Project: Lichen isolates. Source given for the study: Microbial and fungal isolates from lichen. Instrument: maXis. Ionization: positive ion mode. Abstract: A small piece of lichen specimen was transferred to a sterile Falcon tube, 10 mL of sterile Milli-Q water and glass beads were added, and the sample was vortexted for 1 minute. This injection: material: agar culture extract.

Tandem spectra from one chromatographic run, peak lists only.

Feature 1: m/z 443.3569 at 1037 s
strong (>30%): 105.1198 148.0893 154.2012 263.1992 337.1311 343.2172 361.3592 377.2538 410.8716 441.2921 441.7522

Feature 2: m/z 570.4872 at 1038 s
strong (>30%): 173.0844 226.9494 301.1284 309.0375 329.1937 362.9234 371.2239 509.0092 540.8751 552.4712 553.4119 553.4470 567.3525 568.4055

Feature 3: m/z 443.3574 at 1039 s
strong (>30%): 149.0281 218.0777 225.2423 226.9541 241.0516 241.9454 263.1023 283.1665 389.2501 408.1210 431.4019 440.4398 441.2906 441.3481

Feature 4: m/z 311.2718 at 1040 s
strong (>30%): 57.9736 106.9603 135.9301 184.8974 270.0368 288.3580 300.3012 309.1262 309.1604 309.2029

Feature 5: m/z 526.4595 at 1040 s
strong (>30%): 121.0993 177.1185 207.0925 226.9513 325.3524 421.3504 455.2994 460.2389 483.1596 489.8101 509.4103 521.1238 523.7897 524.3136

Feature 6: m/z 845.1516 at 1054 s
strong (>30%): 177.1723 197.9841 213.1422 226.9615 311.2602 425.7003 442.3177 503.9531 648.3249 681.1943 735.2999 776.3663 779.5638 812.0078

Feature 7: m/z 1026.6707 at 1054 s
strong (>30%): 158.9655 201.1273 231.1049 245.1295 247.1339 268.9619 338.2350 487.2698 512.8022 584.3169 689.3835 913.5368 1023.8713 1024.8558

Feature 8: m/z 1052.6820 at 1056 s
strong (>30%): 201.1213 239.9711 328.1689 370.2510 398.2938 444.8613 1030.6456 1032.7205 1034.6150 1035.6106 1036.6128 1048.5923 1049.6051 1050.6030

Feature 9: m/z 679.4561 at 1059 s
strong (>30%): 220.1810 281.1369 323.1825 379.2430 425.1989 441.2708 544.2819 551.2877 560.5272 628.1415 668.9373 676.4531 676.4893 677.4337

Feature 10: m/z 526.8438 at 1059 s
strong (>30%): 319.2988 391.2705 426.4592 428.2902 432.2120 438.2366 450.1574 463.2523 475.2510 485.3746 504.2110 525.2979

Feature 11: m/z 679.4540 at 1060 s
strong (>30%): 677.4302
medium (5-30%): 121.0597 147.1172 203.1359 325.2658 401.2261 415.3617 425.2151 502.3094 502.7600 531.7444 533.3034 569.5304 677.3958

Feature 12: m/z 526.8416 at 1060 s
strong (>30%): 123.1158 125.0001 219.0250 269.2422 298.3312 399.4027 405.7159 435.3502 481.2430 487.4512 523.6021 523.7934 524.3128 525.3022

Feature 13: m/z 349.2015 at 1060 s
strong (>30%): 78.0299 119.0166 151.9971 236.0594 268.7330 291.1458 347.1971 347.2545

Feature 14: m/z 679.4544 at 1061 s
strong (>30%): 146.1145 150.1284 261.7419 304.9752 333.7668 442.2588 472.2455 516.8254 523.7848 549.7990 616.5247 676.4232 677.3902 677.4654

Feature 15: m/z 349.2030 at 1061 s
strong (>30%): 109.1012 212.0740 227.8035 256.1470 281.9088 289.1391 291.1562 329.1939 334.3125

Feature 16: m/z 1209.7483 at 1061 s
strong (>30%): 553.2550 554.2552
medium (5-30%): 537.2480 555.2609 615.5095 616.5051 631.4790 679.4114 681.4171 1030.6348 1072.9716 1074.5988 1075.6130 1165.5095

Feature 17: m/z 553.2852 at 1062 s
strong (>30%): 121.1014 227.0651 286.1079 316.1349 316.3578 319.1783 349.1829 372.4450 419.1861 455.2990 521.4778 551.2894 551.4144 551.6376

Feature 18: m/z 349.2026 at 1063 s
strong (>30%): 125.0424 210.2086 212.1609 212.2127 214.8976 256.0672 275.9159 290.0670 291.0203 308.1321 335.2992 346.3437

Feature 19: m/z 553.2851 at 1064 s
strong (>30%): 122.0054 214.0843 226.9451 240.1038 304.0650 320.9621 357.1644 419.1739 420.1887 423.1698 482.2976 540.0839 550.6384 551.6360

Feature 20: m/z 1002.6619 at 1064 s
strong (>30%): 201.1229 245.1841 324.2134 328.1827 342.2303 395.2809 437.3051 441.2735 455.3011 525.2803 527.3708 569.2311 572.3887 819.1226

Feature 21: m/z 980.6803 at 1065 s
strong (>30%): 185.1649 202.1304 312.2338 328.1868 423.2563 423.2879 427.2487 441.2799 540.3620 543.6750 553.2560 554.2635 651.3890 858.5074

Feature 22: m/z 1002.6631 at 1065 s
strong (>30%): 199.1890 227.1758 250.1716 262.2123 312.2756 326.2469 328.1756 360.2113 438.2917 441.2739 524.3044 553.2720 685.4548 827.9189

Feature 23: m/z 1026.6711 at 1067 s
strong (>30%): 216.9301 217.1090 247.2807 301.1466 331.7337 346.1438 356.2272 433.2912 685.4526 786.4464 917.5526 991.4603 1023.1754 1024.5913

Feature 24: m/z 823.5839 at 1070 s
strong (>30%): 138.0544 139.0594 151.0956 226.9471 245.0761 264.1850 320.8732 353.2673 439.9138 561.5086 759.8183 780.7082 785.5426 819.5645

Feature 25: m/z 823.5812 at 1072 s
strong (>30%): 261.1272 294.9448 377.3262 389.2070 422.3107 456.2891 524.2585 525.7725 537.3126 538.2864 567.3623 777.1587 819.5782 820.6787

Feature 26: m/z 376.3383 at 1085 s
strong (>30%): 151.9356 152.1638 243.9459 292.2808 301.1874 320.0922 342.9918 374.2402 374.3082

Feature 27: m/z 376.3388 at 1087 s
strong (>30%): 125.1357 153.0194 236.0621 276.2130 285.9559 302.1760 319.1848 321.3111 332.2951 341.3056 374.3026

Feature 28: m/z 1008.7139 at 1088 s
strong (>30%): 199.1760 213.1655 245.1817 282.1837 312.2323 328.1814 338.2310 342.2028 413.2318 413.2836 427.2628 455.3177 572.3428 671.4443

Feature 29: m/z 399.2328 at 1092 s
strong (>30%): 150.0891 156.1347 199.0828 210.0842 211.1385 213.1648 265.9699 300.1625 306.1365 326.3000 373.1092 379.3475 397.3095 397.4676

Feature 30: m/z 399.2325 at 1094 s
strong (>30%): 119.0858 123.1134 150.0939 153.0710 192.9416 210.0870 224.0546 237.9709 243.0730 285.1789 318.2893 330.9214 382.2735 397.3254

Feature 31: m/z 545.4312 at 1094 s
strong (>30%): 163.0077 175.9446 232.1248 375.2263 388.2447 399.2032 418.2459 447.2397 500.3790 514.4604 525.5522 542.2952 542.8059 543.7847

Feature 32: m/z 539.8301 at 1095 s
strong (>30%): 136.1153 287.1012 309.0929 324.1821 343.4193 357.1523 373.1973 425.2009 483.2004 485.2107 498.1843 525.5795 526.2642 537.5532

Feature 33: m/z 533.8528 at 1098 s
strong (>30%): 161.1354 177.1108 241.0759 335.1710 401.2061 463.2625 497.7737 505.4673 510.0686 530.8016 531.2665 531.3456 531.8120 532.3314

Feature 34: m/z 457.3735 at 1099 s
strong (>30%): 233.1109 246.7420 255.1757 259.2517 384.4188 398.2057 425.3211 436.0141 451.1541 455.2679 455.3163 455.4295

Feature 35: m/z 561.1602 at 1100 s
strong (>30%): 559.1301 559.3816
weak (<5%): 233.7654 281.2635 398.9169 400.6519 416.8103 429.0851 452.7450 500.3433 536.3013 539.7775 547.7321 559.3096

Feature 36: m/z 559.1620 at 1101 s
strong (>30%): 254.2388 261.0334 364.8249 371.0960 372.0897 404.0655 484.2263 500.1077 544.0264 544.5092 555.8202 556.3674 557.2987 557.4053

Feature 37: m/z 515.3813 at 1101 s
strong (>30%): 132.1010 175.1035 183.0854 199.1277 213.1647 227.1772 325.1828 328.2483 343.2425 369.1752 442.2850 444.8776 470.9478 474.2491

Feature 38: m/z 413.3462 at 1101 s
strong (>30%): 111.1142 151.1442 192.2042 195.0262 219.2781 241.2150 254.2451 280.6965 295.9636 300.1349 371.1725 398.4165 411.0908

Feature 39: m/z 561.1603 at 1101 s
strong (>30%): 559.1313
medium (5-30%): 559.3805
weak (<5%): 144.0792 175.1510 211.0575 281.3070 289.2197 339.0811 453.7748 518.3094 526.9907 539.8092 546.5406 559.5107

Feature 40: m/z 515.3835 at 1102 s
strong (>30%): 111.9740 121.0793 122.1548 130.0454 149.1397 151.1223 158.0705 215.1045 326.2354 339.2353 387.1674 464.8479 474.2624 513.3971

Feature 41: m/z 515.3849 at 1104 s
strong (>30%): 109.0990 138.9631 227.1759 299.2256 338.2392 348.1979 398.3057 409.2272 441.2889 457.3224 471.2810 481.3232 482.9795 510.3426

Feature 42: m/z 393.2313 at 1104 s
strong (>30%): 158.1557 194.0521 210.0845 249.1870 343.8220 350.3031 353.7572 377.3278 391.2043 391.2638 391.3259

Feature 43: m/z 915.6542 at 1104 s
strong (>30%): 469.3474 754.5581 911.5959 913.5767
medium (5-30%): 170.0915 239.1548 364.3085 380.9544 423.2557 441.2962 605.8030 615.4818 713.6305 912.6323

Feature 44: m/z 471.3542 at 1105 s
strong (>30%): 111.0450 151.0709 186.1385 205.1889 226.9538 250.7822 252.8825 299.2874 308.1666 312.8520 414.9477 452.7877 468.3515 469.3378

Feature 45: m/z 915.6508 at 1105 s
strong (>30%): 912.6025 913.5834
medium (5-30%): 241.0667 301.2013 329.1716 357.3483 408.3069 473.2096 504.3584 530.3483 531.3344 531.3531 532.3337 664.5997

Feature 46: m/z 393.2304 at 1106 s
strong (>30%): 149.0230 244.1791 255.9395 314.1699 338.1949 345.2033 345.2328 353.1881 391.2439 391.3413

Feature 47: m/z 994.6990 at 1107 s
strong (>30%): 213.1595 231.1712 328.1873 338.2317 356.2479 381.2502 427.2525 438.3017 445.2591 455.3100 542.3429 558.3416 657.4227 658.4286

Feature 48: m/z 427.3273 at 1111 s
strong (>30%): 86.0879 100.0481 119.0572 138.1217 149.0617 160.8549 189.1425 234.8494 254.1147 255.1722 261.1295 366.3534 401.1895 425.2532

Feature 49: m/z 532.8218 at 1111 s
strong (>30%): 286.1127 289.1820 307.6666 330.1214 435.2618 483.2030 487.1863 487.3313 498.3060 516.8099 517.5160 524.4846 529.3741 531.2842

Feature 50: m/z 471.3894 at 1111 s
strong (>30%): 153.8993 193.0851 209.1589 255.2867 298.7981 314.2823 328.6585 363.1157 383.2175 425.3330 427.2397 451.4285 469.3269 469.5186

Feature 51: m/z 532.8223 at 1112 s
strong (>30%): 149.1340 217.0966 231.2038 324.1210 344.0907 347.8666 368.3073 389.1626 441.1557 486.2207 513.3366 523.7877 530.3672 530.4697

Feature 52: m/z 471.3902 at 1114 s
strong (>30%): 163.0181 228.1938 260.7989 339.9468 358.6664 366.3434 391.3257 433.3548 453.3470 454.3731 469.3349 469.4161

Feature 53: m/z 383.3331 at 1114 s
strong (>30%): 98.1128 135.1350 147.1171 159.1132 223.0758 261.0368 284.1617 317.0446 322.1502 326.1887 353.3528 358.2707 367.3373 375.6895

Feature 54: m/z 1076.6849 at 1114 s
strong (>30%): 413.2751 725.3659 896.0658 1072.7141 1074.6105
medium (5-30%): 383.3001 412.1389 414.2791 480.1840 481.2312 526.3789 539.7920 888.1418 1015.6248

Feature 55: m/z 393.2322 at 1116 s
strong (>30%): 112.9891 151.1467 197.0771 215.0927 259.0788 290.1749 304.2484 311.2486 317.2818 324.2754 333.2063 373.2667 391.2079 391.2432

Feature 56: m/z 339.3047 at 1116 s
strong (>30%): 97.0707 179.0629 206.1650 233.2481 256.2674 295.7924 323.1259 336.2759 337.1027 337.1575 337.2448 337.2730

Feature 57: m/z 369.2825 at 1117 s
strong (>30%): 123.0825 198.1515 198.1851 305.1447 322.1321 325.1289 355.9011 356.0701 359.8695 366.4045 367.1626 367.2313 367.2826 367.3767

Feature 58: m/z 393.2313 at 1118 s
strong (>30%): 98.9744 117.9616 121.1342 149.1059 181.0502 186.0899 195.0793 313.1646 331.1808 345.0559 378.0507 378.3603 381.3821 391.2307

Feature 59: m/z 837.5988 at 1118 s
strong (>30%): 217.1019 244.1049 250.1799 251.1830 266.1729 408.3035 441.2965 455.2889 455.3011 833.7659
medium (5-30%): 442.3047 460.3068 607.2837 779.7518

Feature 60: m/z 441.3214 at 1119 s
strong (>30%): 126.0034 185.0840 216.0896 217.9896 231.0791 315.1201 335.1899 360.3650 421.3424 421.3745 422.3661 438.4042 439.2589 439.3752

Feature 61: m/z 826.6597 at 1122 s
strong (>30%): 250.1789 408.3062 441.2972
medium (5-30%): 150.0897 178.1205 220.1632 221.1724 222.1806 237.1674 266.1703 362.3044 409.3137 442.2998 823.5610

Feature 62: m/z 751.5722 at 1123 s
strong (>30%): 749.4992
medium (5-30%): 137.1392 145.0462 188.1071 268.2342 279.1086 312.2542 335.3101 367.2777 367.6936 413.3282 495.2908 497.3031 737.5665

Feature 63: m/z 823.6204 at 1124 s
strong (>30%): 206.1482 236.1679 250.1739 408.3139 441.2953 820.6671
medium (5-30%): 198.1771 238.9395 252.1965 315.1558 352.1906 427.2822 439.2710 495.2246

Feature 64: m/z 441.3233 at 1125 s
strong (>30%): 135.0310 150.9903 189.0170 226.2409 294.1520 384.0059 384.2438 408.7682 412.2845 421.2108 438.2470 439.2770 439.3513 439.8047

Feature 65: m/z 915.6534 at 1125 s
strong (>30%): 299.7181 339.2281 396.2626 496.3016 497.3524 499.3780 682.6064 738.5237 751.5414 911.6158 912.5996 912.6620 913.5974 913.8638

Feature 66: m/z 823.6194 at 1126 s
strong (>30%): 97.1021 229.1719 236.1662 318.1901 333.2065 365.3117 408.3174 441.2944 518.4183 519.4792 615.4960 768.7137 820.6260 821.7381

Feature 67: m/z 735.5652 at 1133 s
strong (>30%): 130.1584 220.2245 283.2556 297.9554 311.2934 314.2218 396.2690 401.3006 441.2943 617.2283 617.5547 693.2003 721.4750 733.5479

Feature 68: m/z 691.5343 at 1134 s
strong (>30%): 209.0297 227.2056 302.9754 313.2850 315.6850 384.1186 422.2035 528.7557 551.5192 553.5140 559.3146 606.4196 688.5412 689.6005

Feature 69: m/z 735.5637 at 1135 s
strong (>30%): 117.0832 145.0555 276.2163 280.1399 325.2746 339.0738 353.2141 372.1870 384.3058 395.2746 451.3107 639.5251 664.9484 733.7117

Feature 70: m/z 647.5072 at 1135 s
strong (>30%): 95.0809 162.0994 187.0753 203.1821 226.1000 383.3077 406.3290 408.7678 434.3080 437.9239 457.3133 493.5377 497.3430 645.5842

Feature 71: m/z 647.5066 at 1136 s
strong (>30%): 178.0314 253.1044 281.2674 296.1833 301.3088 305.1974 334.1958 461.0799 585.0860 588.7263 609.4483 614.1495 627.3543 628.5961

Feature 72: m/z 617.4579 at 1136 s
strong (>30%): 65.9611 123.0850 173.0761 283.2636 325.2659 392.7644 432.4608 481.3670 483.3778 484.1964 558.4940 571.4510 614.8699 615.4711

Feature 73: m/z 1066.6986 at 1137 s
strong (>30%): 117.0877 130.0568 234.2375 251.2365 289.1592 354.1954 366.2638 395.2795 401.2745 729.4172 1045.7028 1048.6254 1061.6532 1062.6781

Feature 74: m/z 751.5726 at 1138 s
strong (>30%): 127.0389 137.1285 145.0503 162.0666 233.2362 251.2292 325.2730 395.2722 413.2895 495.2920 496.2982 554.2311 749.4132 749.4976

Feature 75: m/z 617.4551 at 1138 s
strong (>30%): 254.1057 261.2298 263.2506 319.2314 365.1940 382.9302 415.3331 506.0138 602.5056 614.9534 615.3088 615.4199 615.4966 615.5463

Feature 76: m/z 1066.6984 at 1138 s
strong (>30%): 97.0288 103.0385 184.0672 325.2811 326.2787 381.7977 396.2792 451.2984 469.3099 563.4389 1044.6599 1049.6183 1061.6531 1063.6587

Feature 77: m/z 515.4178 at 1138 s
strong (>30%): 154.1566 170.1200 183.1160 211.1415 265.1658 283.1830 338.2500 342.2074 344.1689 441.2694 449.3810 469.3267 508.4881 513.3505

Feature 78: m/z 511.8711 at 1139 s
strong (>30%): 58.0280 199.1305 201.1265 209.2032 213.1631 258.2690 311.2312 328.1774 338.2296 433.3173 441.2664 469.3321 508.5545 509.5574

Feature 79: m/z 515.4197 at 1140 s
strong (>30%): 102.0529 171.0349 199.1839 200.1569 234.1245 299.0670 305.1518 318.8152 338.2425 342.1961 455.3753 478.4278 491.0649 513.3328

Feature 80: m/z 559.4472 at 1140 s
strong (>30%): 77.0222 100.0742 170.0161 177.1003 214.9818 227.1007 282.2625 330.8383 408.8323 501.3859 506.2508 512.5214 557.4424 557.5389

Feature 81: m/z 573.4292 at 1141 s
strong (>30%): 145.0508 157.0811 158.9525 485.3569 488.2859 520.3323 527.3837 534.3492 534.4459 561.8188 569.8573 570.3517 571.4395 571.5026

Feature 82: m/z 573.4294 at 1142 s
strong (>30%): 254.1123 307.1058 314.2903 359.0250 387.2775 391.6648 413.2634 529.4211 541.3937 554.7800 558.5177 569.8740 570.2956 570.4016

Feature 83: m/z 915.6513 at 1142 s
strong (>30%): 123.1424 187.0767 217.1071 355.2650 402.4156 413.2920 469.2830 469.3261 499.3497 577.5333 751.5181 829.3448 912.6442 912.6609

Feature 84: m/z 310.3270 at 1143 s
strong (>30%): 268.3015
medium (5-30%): 77.9703 140.1649 156.1352 195.0908 198.1839 204.0991 212.2008 224.9919 226.2145 256.1686 269.3033 275.1433 293.2523

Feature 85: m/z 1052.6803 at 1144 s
strong (>30%): 134.1424 224.9501 456.3007 457.3532 524.4188 595.3085 832.5361 925.0386 1019.6149 1034.6349 1045.6603 1047.6636 1048.6786 1049.7576

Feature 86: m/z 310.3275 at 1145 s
strong (>30%): 268.2994
medium (5-30%): 101.9707 111.0222 150.0285 168.0421 170.1580 174.9986 198.1842 198.2283 240.2326 254.2489 268.2148 269.3055 272.0781

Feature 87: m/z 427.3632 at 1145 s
strong (>30%): 58.9108 91.1045 124.9179 168.9929 184.0080 247.8820 271.3105 299.3018 326.8474 332.3177 339.3899 369.8227 390.8186 424.3624

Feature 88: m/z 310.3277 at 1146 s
strong (>30%): 240.2315 268.2985 269.3010
medium (5-30%): 97.1002 114.0963 157.1760 165.9150 169.1531 170.1485 198.1875 254.2506 267.2439 272.1925 297.3212

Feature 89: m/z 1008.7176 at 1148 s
strong (>30%): 185.1630 213.1580 231.1677 240.2359 297.1824 328.1890 328.8499 370.2582 428.2737 451.3138 459.2983 540.3367 582.4058 657.4117

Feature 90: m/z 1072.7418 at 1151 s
strong (>30%): 278.2840 305.2942 355.1204 427.3470 429.3407 432.1577 482.1960 499.1642 680.5634 733.4419 773.6984 886.5105 1068.5530 1069.8806

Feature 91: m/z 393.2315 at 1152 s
strong (>30%): 121.1056 146.0810 189.1675 218.0246 228.9160 232.9627 303.2255 326.9368 333.3156 378.2979 391.2470 391.2785 391.3808 391.4635
